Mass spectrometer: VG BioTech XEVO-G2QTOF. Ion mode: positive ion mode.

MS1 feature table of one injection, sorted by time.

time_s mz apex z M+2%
44 272.942 3.1e2 - -
44 220.982 6.6e2 - -
44 582.900 4.2e2 1 -
44 385.939 3.8e2 - -
44 73.528 4.4e2 - -
44 107.001 4.4e2 - -
44 140.959 3.5e2 - -
44 228.972 2.9e2 - -
44 87.994 7.9e2 - -
44 640.844 4.3e2 - -
44 271.941 3.6e2 - -
44 612.867 3.4e2 - -
44 610.873 3.1e2 - -
44 412.914 8.1e2 - -
44 265.019 5.5e2 - -
44 525.913 5.5e2 - -
44 612.906 4.0e2 - -
44 527.896 3.9e2 - -
44 356.927 3.5e2 - -
44 316.950 3.3e2 - -
45 610.890 4.8e2 - -
45 243.997 4.4e2 - -
45 642.903 4.3e2 - -
45 614.901 3.7e2 - -
45 316.957 3.2e2 - -
45 643.864 2.9e2 - -
45 524.903 7.1e2 - -
45 354.931 5.8e2 - -
45 66.019 5.4e2 - -
45 157.018 3.9e2 - -
45 414.925 3.4e2 - -
45 263.937 3.4e2 - -
45 160.991 3.3e2 - -
45 412.926 7.8e2 - -
45 497.906 4.4e2 - -
45 106.003 4.3e2 - -
45 583.889 4.2e2 - -
45 240.953 4.2e2 - -
45 297.951 3.1e2 - -
45 116.985 7.5e2 - -
45 298.943 6.8e2 - -
45 286.954 5.6e2 - -
45 219.984 5.1e2 - -
45 413.868 4.0e2 - -
45 584.897 3.8e2 - -
45 413.917 3.6e2 - -
45 356.931 3.1e2 - -
45 158.015 3.0e2 - -
45 452.901 3.6e2 - -
45 74.033 3.5e2 - -
45 113.010 4.8e2 - -
45 414.918 3.8e2 - -
45 272.947 2.9e2 - -
45 134.995 7.8e2 - -
45 203.969 7.8e2 - -
45 149.951 3.6e2 - -
45 386.914 3.5e2 - -
45 82.537 7.6e2 - -
45 88.990 8.0e2 - -
45 496.904 4.4e2 - -
45 271.950 4.1e2 - -
45 610.884 3.7e2 - -
45 385.917 3.5e2 - -
45 611.887 3.0e2 - -
46 141.959 5.7e2 - -
46 612.889 5.2e2 - -
46 184.946 4.7e2 - -
46 525.900 3.6e2 - -
46 83.037 3.3e2 - -
46 639.851 3.1e2 - -
46 107.000 4.5e2 - -
46 106.005 3.7e2 - -
46 411.917 6.0e2 - -
46 641.873 5.6e2 - -
46 498.910 5.4e2 - -
46 450.900 4.2e2 - -
46 526.891 4.1e2 - -
46 413.875 3.7e2 - -
46 66.020 3.4e2 - -
46 526.903 6.6e2 - -
46 158.961 3.6e2 - -
46 100.023 3.5e2 - -
46 410.924 7.9e2 - -
46 271.946 3.8e2 - -
46 272.941 3.2e2 - -
46 498.919 3.9e2 - -
47 146.163 6.7e2 1 -
47 434.845 7.2e2 - -
47 146.167 6.0e2 - -
47 436.855 4.1e2 - -
47 329.066 3.3e2 - -
47 656.701 5.5e2 - -
47 602.771 5.1e2 - -
47 352.884 4.7e2 1 -
47 604.772 3.1e2 - -
47 574.747 7.1e2 - -
47 324.863 6.1e2 - -
47 742.694 3.2e2 - -
48 740.681 4.8e2 - -
48 742.668 4.6e2 - -
48 1162.474 3.8e2 - -
48 658.708 6.9e2 - -
48 323.861 3.1e2 - -
48 1020.540 4.4e2 - -
48 405.829 3.2e2 - -
48 210.879 2.9e2 - -
48 826.632 3.7e2 - -
48 910.599 3.6e2 - -
48 992.554 3.4e2 1 93
48 824.630 3.3e2 - -
48 1173.455 3.1e2 - -
48 1048.524 4.8e2 - -
48 236.897 4.6e2 - -
48 546.747 4.0e2 - -
48 1215.392 3.3e2 - -
48 1006.507 5.6e2 - -
48 1298.386 4.7e2 - -
48 1089.979 4.4e2 - -
48 630.696 3.2e2 - -
48 1020.526 3.1e2 - -
49 1216.446 6.1e2 - -
49 1004.528 5.4e2 - -
49 1342.355 5.0e2 - -
49 1427.329 3.6e2 - -
49 1089.476 7.2e2 - -
49 1131.475 5.6e2 - -
49 1005.496 5.5e2 - -
49 1258.387 5.3e2 - -
49 966.504 3.7e2 - -
49 964.029 3.4e2 - -
49 1273.402 3.3e2 - -
49 1412.356 3.1e2 - -
49 1382.348 2.9e2 - -
49 1173.427 6.7e2 - -
49 1175.434 5.5e2 - -
49 1299.381 5.5e2 - -
49 1217.407 4.8e2 - -
49 1088.460 4.0e2 - -
49 1343.353 4.2e2 - -
49 1257.373 3.6e2 - -
49 798.628 3.0e2 - -
49 1259.432 3.0e2 - -
49 920.550 2.9e2 - -
49 881.597 2.9e2 - -
49 1133.457 5.8e2 - -
49 1468.276 4.2e2 - -
49 1341.350 3.9e2 - -
49 1088.493 3.5e2 - -
49 1174.469 3.4e2 - -
49 1383.365 3.2e2 - -
49 1425.346 3.2e2 - -
49 1176.417 3.2e2 - -
49 1467.305 3.0e2 - -
49 1386.322 6.4e2 - -
49 1301.421 3.6e2 1 59
49 1131.423 3.6e2 - -
49 1382.313 3.6e2 - -
49 1298.421 3.0e2 - -
49 920.578 2.9e2 - -
49 1172.439 2.9e2 - -
49 963.522 7.9e2 - -
49 1130.436 6.5e2 - -
49 1089.497 5.9e2 1 -
49 1217.445 5.6e2 - -
49 1302.361 4.7e2 - -
49 1007.503 4.6e2 - -
49 1343.382 4.2e2 - -
49 1131.501 3.8e2 - -
49 798.600 3.5e2 - -
49 714.640 3.4e2 - -
49 1427.311 3.1e2 - -
49 1342.385 3.1e2 - -
49 1218.416 7.9e2 1 -
49 1386.341 7.6e2 - -
49 1134.453 6.9e2 - -
49 1301.395 5.8e2 1 -
49 1173.447 5.6e2 - -
49 1092.474 5.6e2 1 -
49 1177.414 4.8e2 - -
49 1214.456 4.3e2 - -
49 210.878 3.9e2 - -
49 1220.390 3.7e2 - -
49 1299.358 3.5e2 - -
49 1260.417 3.2e2 - -
49 1304.328 2.9e2 - -
49 1130.470 7.8e2 - -
49 712.671 5.5e2 - -
49 882.575 5.3e2 - -
49 546.707 5.2e2 - -
49 1049.469 3.8e2 - -
49 1469.334 3.1e2 - -
49 1133.490 2.9e2 - -
50 1049.495 8.2e2 1 -
50 1092.462 5.9e2 1 -
50 716.603 5.1e2 - -
50 1470.297 4.0e2 1 -
50 1301.360 3.6e2 - -
50 1344.375 3.5e2 1 -
50 1427.343 3.1e2 - -
50 1054.447 3.1e2 - -
50 925.546 2.9e2 - -
50 794.639 6.0e2 - -
50 962.498 5.2e2 - -
50 459.786 4.9e2 - -
50 1089.456 4.6e2 - -
50 376.798 4.4e2 - -
50 1214.407 3.8e2 - -
50 1385.370 3.6e2 - -
50 921.553 5.6e2 - -
50 966.553 5.2e2 - -
50 1135.438 4.6e2 1 -
50 634.659 4.3e2 - -
50 1008.499 4.3e2 - -
50 1051.476 3.9e2 1 -
50 1216.475 3.9e2 1 -
50 1006.543 3.8e2 - -
50 1388.330 3.4e2 1 70
50 1175.461 3.3e2 - -
50 884.532 3.2e2 - -
50 1178.418 3.2e2 - -
50 884.542 4.8e2 - -
50 1217.431 4.3e2 - -
50 718.606 4.0e2 - -
50 1222.402 3.9e2 - -
50 1008.484 3.5e2 - -
50 1054.467 3.4e2 - -
50 461.768 3.2e2 - -
50 1220.412 3.2e2 - -
50 923.571 3.0e2 - -
50 716.619 7.5e2 - -
50 176.088 5.6e2 - -
50 210.883 5.4e2 - -
50 548.700 5.3e2 - -
50 634.641 4.9e2 - -
50 1138.416 3.0e2 - -
50 924.550 3.0e2 - -
50 294.859 4.3e2 - -
50 601.784 3.9e2 - -
50 716.639 3.9e2 - -
50 794.624 7.8e2 - -
50 718.628 4.7e2 - -
50 517.823 3.6e2 - -
50 433.849 3.4e2 - -
50 487.796 3.2e2 - -
50 235.913 7.3e2 - -
50 886.528 5.0e2 - -
50 548.679 4.4e2 - -
50 718.616 4.1e2 - -
50 499.789 3.2e2 - -
50 603.774 2.9e2 - -
50 333.883 5.9e2 - -
50 558.826 3.7e2 - -
51 331.876 7.6e2 - -
51 249.924 5.6e2 - -
51 298.804 4.4e2 - -
51 351.887 3.2e2 - -
51 392.915 5.5e2 - -
51 308.949 4.5e2 - -
51 105.110 7.9e2 - -
51 280.817 7.3e2 - -
51 158.082 6.9e2 - -
51 183.961 6.4e2 - -
51 374.902 4.8e2 - -
51 380.062 4.2e2 - -
51 280.821 6.3e2 - -
51 114.891 4.4e2 - -
51 140.070 3.8e2 - -
51 383.841 3.6e2 - -
51 114.896 2.9e2 - -
51 112.895 6.3e2 - -
51 296.062 5.1e2 - -
51 396.870 4.8e2 - -
51 296.068 3.8e2 - -
51 522.649 3.4e2 - -
51 247.904 3.1e2 - -
51 342.106 7.4e2 - -
51 125.060 5.2e2 - -
51 484.690 5.2e2 - -
51 106.052 4.8e2 - -
51 222.026 4.7e2 - -
51 382.087 3.7e2 - -
51 175.119 3.6e2 - -
51 171.016 3.2e2 - -
51 350.760 2.9e2 - -
52 106.050 5.4e2 - -
52 176.884 4.3e2 - -
52 132.054 3.6e2 - -
52 336.949 7.8e2 - -
52 382.075 3.9e2 - -
52 88.041 3.0e2 - -
52 116.034 6.7e2 - -
52 399.139 3.2e2 - -
52 198.050 4.9e2 - -
52 383.078 3.6e2 - -
52 399.149 3.4e2 - -
52 133.060 3.6e2 - -
52 101.070 4.4e2 - -
52 88.039 4.1e2 - -
52 294.001 3.4e2 - -
53 181.073 3.0e2 - -
53 221.026 8.0e2 - -
53 261.033 6.5e2 - -
53 325.108 3.4e2 - -
53 150.066 3.0e2 - -
53 286.140 4.9e2 - -
53 134.082 7.1e2 - -
53 298.984 4.9e2 - -
53 408.090 3.0e2 - -
53 174.886 7.4e2 - -
53 150.064 4.6e2 - -
54 99.044 7.1e2 - -
54 128.042 4.2e2 - -
54 173.021 4.1e2 - -
54 221.029 6.6e2 - -
54 381.032 3.2e2 - -
54 176.091 6.6e2 - -
54 131.057 6.1e2 - -
54 132.055 3.0e2 - -
54 225.015 4.1e2 - -
54 184.072 3.2e2 - -
54 163.058 4.6e2 - -
54 285.016 3.5e2 - -
54 369.907 3.6e2 - -
54 331.951 3.4e2 - -
54 513.024 3.3e2 - -
54 381.087 6.9e2 - -
54 112.998 3.8e2 - -
54 225.021 3.5e2 - -
54 163.061 3.1e2 - -
55 131.049 3.1e2 - -
55 294.000 7.2e2 - -
55 147.081 4.1e2 - -
55 158.961 3.6e2 - -
55 323.977 3.2e2 - -
55 331.959 3.1e2 - -
55 215.975 3.0e2 - -
55 175.061 3.3e2 - -
55 197.961 2.9e2 - -
55 233.979 6.5e2 - -
55 313.943 4.2e2 - -
55 332.963 3.6e2 - -
55 128.951 3.0e2 - -
55 233.985 4.7e2 - -
55 157.011 4.0e2 - -
55 130.966 3.2e2 - -
55 202.952 7.5e2 - -
55 455.124 4.4e2 - -
55 265.016 3.3e2 - -
56 228.052 7.1e2 - -
56 517.008 3.3e2 - -
56 495.008 5.9e2 - -
56 225.014 5.5e2 - -
56 113.000 3.2e2 - -
56 247.072 3.0e2 - -
56 166.086 4.6e2 - -
56 429.927 3.4e2 - -
56 293.062 2.9e2 - -
56 543.117 7.9e2 - -
56 543.145 7.4e2 - -
56 306.011 5.9e2 - -
56 176.093 4.7e2 - -
56 476.168 4.5e2 - -
56 228.047 7.1e2 - -
56 837.122 7.0e2 1 -
56 836.150 4.0e2 - -
56 494.018 3.5e2 - -
56 147.055 3.1e2 - -
56 304.150 2.9e2 - -
56 228.058 6.4e2 - -
56 204.083 5.0e2 - -
56 264.017 3.6e2 - -
56 545.147 3.0e2 - -
56 414.044 7.4e2 - -
56 204.089 7.3e2 - -
56 705.182 4.0e2 - -
56 233.983 3.6e2 - -
56 783.211 3.1e2 - -
56 185.132 2.9e2 - -
56 558.088 7.6e2 - -
56 147.064 7.4e2 - -
57 256.084 5.9e2 - -
57 149.064 5.6e2 - -
57 384.081 5.0e2 - -
57 739.147 3.9e2 - -
57 836.109 3.7e2 - -
57 133.048 3.4e2 - -
57 289.083 3.4e2 - -
57 476.164 6.0e2 - -
57 205.119 4.7e2 - -
57 112.075 3.5e2 - -
57 293.066 3.4e2 - -
57 175.023 3.2e2 - -
57 112.998 2.9e2 - -
57 838.137 3.7e2 - -
57 276.997 3.7e2 - -
57 432.170 3.6e2 - -
57 95.051 3.0e2 - -
57 348.068 2.9e2 - -
57 102.091 5.2e2 - -
57 577.089 3.2e2 - -
